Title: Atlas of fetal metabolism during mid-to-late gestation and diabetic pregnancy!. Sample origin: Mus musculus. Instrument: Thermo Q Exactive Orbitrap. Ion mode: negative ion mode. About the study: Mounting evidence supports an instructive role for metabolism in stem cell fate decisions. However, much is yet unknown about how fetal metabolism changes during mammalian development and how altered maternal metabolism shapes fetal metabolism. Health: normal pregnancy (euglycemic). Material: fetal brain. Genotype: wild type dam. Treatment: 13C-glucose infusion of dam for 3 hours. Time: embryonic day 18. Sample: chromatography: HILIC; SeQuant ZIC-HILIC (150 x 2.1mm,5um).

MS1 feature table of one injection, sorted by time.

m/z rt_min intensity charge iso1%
161.956 16.93 1.4e5 - -
262.877 16.93 1.4e5 - -
344.822 16.93 1.1e5 - -
244.931 16.93 9.6e4 - -
564.719 16.93 9.6e4 - -
72.961 16.93 7.1e4 - -
466.760 16.93 6.5e4 - -
586.700 16.93 6.3e4 - -
216.930 16.93 5.5e4 - -
306.867 16.93 4.8e4 - -
384.815 16.93 4.6e4 - -
269.880 16.93 4.6e4 - -
664.674 16.93 4.3e4 - -
566.717 16.93 4.3e4 - -
520.728 16.93 3.9e4 - -
708.640 16.93 3.5e4 - -
366.869 16.93 2.8e4 - -
94.969 16.93 2.1e4 - -
142.995 16.93 1.8e4 - -
230.985 16.93 1.7e4 - -
398.791 16.99 1.9e5 - -
480.736 16.99 1.8e5 - -
442.781 16.99 1.4e5 - -
116.942 16.99 8.8e4 - -
182.991 16.99 8.6e4 - -
504.781 16.99 6.5e4 - -
482.735 16.99 6.2e4 - -
138.959 16.99 6.2e4 - -
203.907 16.99 6.0e4 - -
158.949 16.99 5.8e4 - -
284.885 16.99 5.8e4 - -
138.984 16.99 5.6e4 - -
618.648 16.99 5.2e4 - -
400.789 16.99 5.0e4 - -
100.963 16.99 4.8e4 - -
444.779 16.99 4.1e4 - -
159.964 16.99 3.9e4 - -
220.923 16.99 3.8e4 - -
220.975 16.99 3.5e4 - -
163.935 16.99 3.5e4 - -
406.823 16.99 2.7e4 - -
384.841 16.99 2.4e4 - -
561.714 16.99 2.3e4 - -
240.895 16.99 2.2e4 - -
381.202 16.99 2.0e4 - -
458.755 17.04 1.7e5 - -
116.974 17.04 1.6e5 - -
116.963 17.04 1.4e5 - -
238.897 17.04 1.4e5 - -
360.797 17.04 1.4e5 - -
520.755 17.04 1.0e5 - -
160.894 17.04 1.0e5 - -
382.843 17.04 9.6e4 - -
580.693 17.04 9.4e4 - -
116.962 17.04 9.0e4 - -
422.797 17.04 8.6e4 - -
134.969 17.04 8.4e4 - -
285.853 17.04 7.2e4 - -
498.709 17.04 7.2e4 - -
116.940 17.04 6.3e4 - -
198.829 17.04 6.3e4 - -
116.966 17.04 5.6e4 - -
160.955 17.04 5.5e4 - -
542.737 17.04 5.4e4 - -
680.648 17.04 5.1e4 - -
642.693 17.04 4.8e4 - -
150.958 17.04 4.5e4 - -
198.977 17.04 4.4e4 - -
376.809 17.04 3.7e4 - -
582.691 17.04 3.6e4 - -
115.015 17.04 3.4e4 - -
182.865 17.04 3.2e4 - -
141.953 17.04 3.0e4 - -
802.585 17.04 2.8e4 - -
500.746 17.04 2.7e4 - -
598.728 17.04 2.7e4 - -
682.646 17.04 2.5e4 - -
182.909 17.04 2.4e4 - -
95.974 17.04 2.4e4 - -
224.883 17.04 2.3e4 - -
720.602 17.04 2.3e4 - -
150.946 17.04 2.2e4 - -
856.514 17.04 2.1e4 - -
118.922 17.04 2.1e4 - -
118.942 17.04 2.1e4 - -
782.604 17.04 2.0e4 - -
95.995 17.04 2.0e4 - -
139.993 17.04 1.9e4 - -
182.947 17.04 1.9e4 - -
182.980 17.04 1.9e4 - -
604.673 17.04 1.8e4 - -
141.972 17.10 1.7e5 - -
496.710 17.10 1.6e5 - -
177.930 17.10 1.5e5 - -
414.765 17.10 1.5e5 - -
294.825 17.10 1.4e5 - -
115.974 17.10 1.3e5 - -
438.771 17.10 1.3e5 1 12
97.982 17.10 1.2e5 - -
242.894 17.10 1.2e5 - -
376.771 17.10 1.0e5 - -
256.869 17.10 9.7e4 - -
182.955 17.10 8.1e4 - -
72.985 17.10 8.0e4 - -
240.857 17.10 7.2e4 - -
430.738 17.10 6.7e4 - -
98.947 17.10 6.3e4 - -
232.904 17.10 6.1e4 - -
159.005 17.10 6.0e4 - -
119.000 17.10 4.8e4 - -
220.851 17.10 4.1e4 - -
266.010 17.10 4.0e4 - -
176.938 17.10 3.9e4 - -
718.603 17.10 3.8e4 - -
97.964 17.10 3.6e4 - -
660.665 17.10 3.5e4 - -
184.893 17.10 3.4e4 - -
202.900 17.10 3.3e4 - -
560.709 17.10 3.0e4 - -
392.783 17.10 2.9e4 - -
536.702 17.10 2.8e4 - -
196.925 17.10 2.7e4 - -
179.928 17.10 2.6e4 - -
577.688 17.10 2.4e4 - -
676.638 17.10 2.4e4 - -
194.936 17.10 2.0e4 - -
536.728 17.16 1.2e5 - -
172.916 17.16 1.1e5 - -
160.925 17.16 1.0e5 - -
474.729 17.16 9.7e4 - -
156.938 17.16 8.1e4 - -
360.861 17.16 8.1e4 - -
160.941 17.16 7.2e4 - -
512.684 17.16 6.7e4 - -
658.666 17.16 6.6e4 - -
460.753 17.16 6.0e4 - -
400.815 17.16 5.8e4 - -
174.923 17.16 5.6e4 - -
198.980 17.16 4.8e4 - -
538.727 17.16 4.7e4 - -
522.753 17.16 4.7e4 - -
476.727 17.16 4.5e4 - -
301.827 17.16 3.9e4 - -
674.640 17.16 3.7e4 - -
154.966 17.16 3.7e4 - -
514.682 17.16 3.4e4 - -
236.959 17.16 3.3e4 - -
130.974 17.16 3.0e4 - -
604.737 17.16 2.7e4 - -
638.682 17.16 2.7e4 - -
160.976 17.16 2.7e4 - -
636.620 17.16 2.5e4 - -
622.709 17.16 2.4e4 - -
758.622 17.16 2.4e4 - -
401.783 17.16 2.3e4 - -
578.687 17.16 2.1e4 - -
627.666 17.16 2.1e4 - -
158.910 17.16 1.8e4 - -
734.578 17.16 1.8e4 - -
544.735 17.16 1.7e4 - -
276.895 17.16 1.7e4 - -
638.657 17.16 1.6e4 - -
116.947 17.21 9.6e4 - -
558.710 17.21 9.3e4 - -
161.003 17.21 8.6e4 - -
596.667 17.21 8.2e4 1 18
72.975 17.21 8.1e4 - -
116.976 17.21 7.3e4 - -
194.948 17.21 6.8e4 - -
416.763 17.21 5.5e4 - -
620.711 17.21 5.0e4 - -
636.685 17.21 4.9e4 - -
72.985 17.21 4.8e4 - -
202.917 17.21 4.8e4 - -
198.934 17.21 4.5e4 - -
696.622 17.21 4.2e4 - -
574.684 17.21 4.2e4 - -
182.997 17.21 4.0e4 - -
702.630 17.21 3.5e4 - -
138.957 17.21 3.5e4 - -
154.935 17.21 3.4e4 - -
508.732 17.21 3.3e4 - -
432.737 17.21 3.3e4 - -
818.560 17.21 3.1e4 - -
570.700 17.21 2.7e4 - -
509.732 17.21 2.5e4 - -
698.620 17.21 2.4e4 - -
780.605 17.21 2.3e4 - -
519.723 17.21 2.1e4 - -
720.667 17.21 2.0e4 - -
756.559 17.21 2.0e4 - -
796.579 17.21 1.8e4 - -
738.612 17.21 1.7e4 - -
160.969 17.27 6.5e4 - -
569.701 17.27 3.4e4 - -
74.973 17.27 2.2e4 - -
662.666 17.27 2.0e4 - -
388.851 17.27 1.6e4 - -
602.674 17.33 4.9e4 - -
134.924 17.33 2.3e4 - -
620.646 17.33 2.1e4 - -
228.931 17.33 1.9e4 - -
740.586 17.33 1.8e4 - -
310.877 17.33 1.8e4 - -
686.655 17.39 1.9e4 - -
72.971 17.39 1.7e4 - -
522.725 17.39 1.6e4 - -
306.076 17.39 1.4e4 - -
862.523 17.39 1.4e4 - -
526.762 17.44 1.8e4 - -
125.958 17.44 1.6e4 - -
91.030 17.50 1.1e4 - -
183.028 17.56 9.4e4 - -
185.027 17.56 3.2e4 - -
95.004 17.56 1.9e4 - -
708.632 17.56 9.3e3 - -
314.850 17.67 2.8e4 - -
117.953 17.67 1.7e4 - -
272.837 17.67 1.4e4 - -
514.709 17.67 1.3e4 - -
182.955 17.73 6.8e4 - -
116.954 17.73 3.9e4 - -
396.795 17.73 2.0e4 - -
496.754 17.73 1.2e4 - -
237.134 17.73 1.1e4 - -
340.813 17.73 1.0e4 - -
235.121 17.73 9.5e3 - -
238.884 17.79 3.2e4 - -
340.829 17.79 2.4e4 - -
498.736 17.79 2.0e4 - -
392.774 17.79 1.7e4 - -
370.804 17.79 1.7e4 - -
270.848 17.79 1.5e4 - -
470.760 17.79 1.5e4 - -
518.734 17.79 1.1e4 - -
118.903 17.79 9.8e3 - -
183.030 17.84 7.3e4 - -
294.851 17.84 3.4e4 - -
336.808 17.84 2.2e4 - -
380.822 17.84 2.2e4 - -
94.955 17.84 1.2e4 - -
354.818 17.84 1.2e4 - -
454.787 17.84 1.1e4 - -
269.054 17.84 9.3e3 - -
114.018 17.84 9.1e3 - -
376.799 17.90 3.1e4 - -
482.761 17.90 1.5e4 - -
240.882 17.90 1.4e4 - -
158.936 17.90 1.4e4 - -
365.966 17.90 1.3e4 - -
492.742 17.90 1.1e4 - -
94.968 17.90 1.1e4 - -
354.830 17.90 1.0e4 - -
348.839 17.90 9.4e3 - -
124.006 17.90 9.4e3 - -
343.958 17.90 9.3e3 - -
296.849 17.90 9.3e3 - -
403.922 17.90 9.2e3 - -
182.955 17.95 6.2e4 - -
254.862 17.95 5.6e4 - -
360.825 17.95 3.7e4 - -
298.876 17.95 3.1e4 - -
442.768 17.95 2.4e4 - -
256.895 17.95 1.8e4 - -
324.855 17.95 1.8e4 - -
338.844 17.95 1.5e4 - -
266.892 17.95 1.4e4 - -
190.891 17.95 1.1e4 - -
474.775 17.95 1.0e4 - -
182.938 18.01 7.2e4 - -
210.925 18.01 5.9e4 - -
278.877 18.01 5.2e4 - -
366.843 18.01 2.8e4 - -
320.833 18.01 2.7e4 - -
426.795 18.01 2.2e4 - -
364.848 18.01 1.8e4 - -
386.826 18.01 1.4e4 - -
280.875 18.01 1.4e4 - -
256.862 18.01 1.3e4 - -
466.788 18.01 1.2e4 - -
332.865 18.01 1.1e4 - -
101.980 18.01 1.1e4 - -
187.933 18.01 1.1e4 - -
346.846 18.01 1.0e4 - -
270.893 18.07 5.3e4 - -
222.910 18.07 3.9e4 - -
344.851 18.07 3.3e4 - -
282.903 18.07 2.6e4 - -
250.918 18.07 2.1e4 - -
330.859 18.07 2.1e4 - -
322.871 18.07 1.7e4 - -
94.968 18.07 1.6e4 - -
192.915 18.07 1.6e4 - -
352.840 18.07 1.5e4 - -
292.874 18.07 1.5e4 - -
174.917 18.07 1.4e4 - -
327.984 18.07 1.2e4 - -
287.992 18.07 1.2e4 - -
224.908 18.07 1.2e4 - -
246.903 18.07 1.2e4 - -
408.807 18.07 1.1e4 - -
308.882 18.07 9.5e3 - -
244.905 18.13 1.2e5 - -
262.903 18.13 5.4e4 - -
304.860 18.13 2.2e4 - -
103.998 18.13 1.8e4 - -
240.921 18.13 1.8e4 - -
196.931 18.13 1.6e4 - -
410.822 18.13 1.3e4 - -
306.003 18.13 1.2e4 - -
264.901 18.13 1.2e4 - -
310.885 18.13 1.1e4 - -
348.871 18.13 1.0e4 - -
238.889 18.19 6.5e4 - -
288.895 18.19 2.9e4 - -
370.852 18.19 2.6e4 - -
350.870 18.19 2.1e4 - -
392.834 18.19 1.5e4 - -
432.815 18.19 1.3e4 - -
146.965 18.19 1.2e4 - -
240.889 18.19 1.1e4 - -
310.877 18.25 5.4e4 - -
430.818 18.25 1.1e4 - -
416.840 18.25 1.0e4 - -
178.902 18.31 1.7e4 - -
454.835 18.31 9.7e3 - -
328.878 18.37 2.6e4 - -
184.988 18.37 2.5e4 - -
143.914 18.37 1.6e4 - -
325.184 18.37 1.5e4 - -
188.938 18.43 1.5e5 - -
300.916 18.43 1.2e4 - -
206.949 18.49 5.8e4 - -
224.915 18.49 1.3e4 - -
171.959 18.49 1.3e4 - -
184.967 18.55 1.1e5 - -
228.931 18.55 8.8e4 - -
166.956 18.55 7.2e4 - -
294.903 18.55 2.7e4 - -
266.929 18.55 2.0e4 - -
182.938 18.61 7.1e4 - -
320.890 18.67 1.5e4 - -
140.977 18.73 8.8e4 - -
158.943 18.73 2.1e4 - -
182.988 18.79 6.8e4 - -
182.997 18.79 2.4e4 - -
312.901 18.79 1.8e4 - -
94.969 18.79 1.6e4 - -
136.961 18.79 9.3e3 - -
183.030 18.85 6.1e4 - -
185.029 18.85 2.1e4 - -
260.923 18.85 1.4e4 - -
184.987 18.90 2.7e4 - -
316.892 18.90 1.2e4 - -
394.848 18.90 1.1e4 - -
342.872 18.90 1.1e4 - -
182.991 18.96 7.8e4 - -
300.904 18.96 1.5e4 - -
189.958 18.96 1.4e4 - -
355.877 18.96 1.1e4 - -
160.964 19.02 2.7e4 - -
154.946 19.02 2.7e4 - -
306.897 19.02 2.0e4 - -
315.885 19.02 1.8e4 - -
118.950 19.08 1.5e4 - -
118.008 19.14 1.3e4 - -
192.919 19.14 1.2e4 - -
436.824 19.14 9.6e3 - -
200.956 19.20 5.8e4 - -
248.927 19.20 1.2e4 - -
174.966 19.26 9.9e3 - -
520.808 19.26 9.4e3 - -
120.971 19.32 1.8e5 - -
95.003 19.32 1.7e4 - -
165.942 19.32 1.5e4 - -
194.951 19.38 1.3e5 - -
376.860 19.38 3.2e4 - -
182.981 19.38 1.8e4 - -
118.941 19.38 1.1e4 - -
182.942 19.38 1.1e4 - -
318.857 19.38 1.0e4 - -
78.958 19.44 1.4e4 - -
182.899 19.49 8.6e4 - -
183.031 19.49 6.3e4 - -
354.878 19.49 5.6e4 - -
247.930 19.49 1.1e4 - -
336.867 19.55 2.9e4 - -
154.946 19.55 2.5e4 - -
276.901 19.55 2.2e4 - -
182.938 19.61 5.4e4 - -
297.152 19.61 1.0e4 - -
94.982 19.61 9.4e3 - -
372.876 19.67 2.5e4 1 30
182.979 19.67 2.0e4 - -
296.882 19.67 1.7e4 - -
352.894 19.67 1.1e4 - -
176.941 19.73 2.6e4 - -
262.907 19.73 2.5e4 - -
288.886 19.73 1.4e4 - -
184.932 19.79 2.5e4 - -
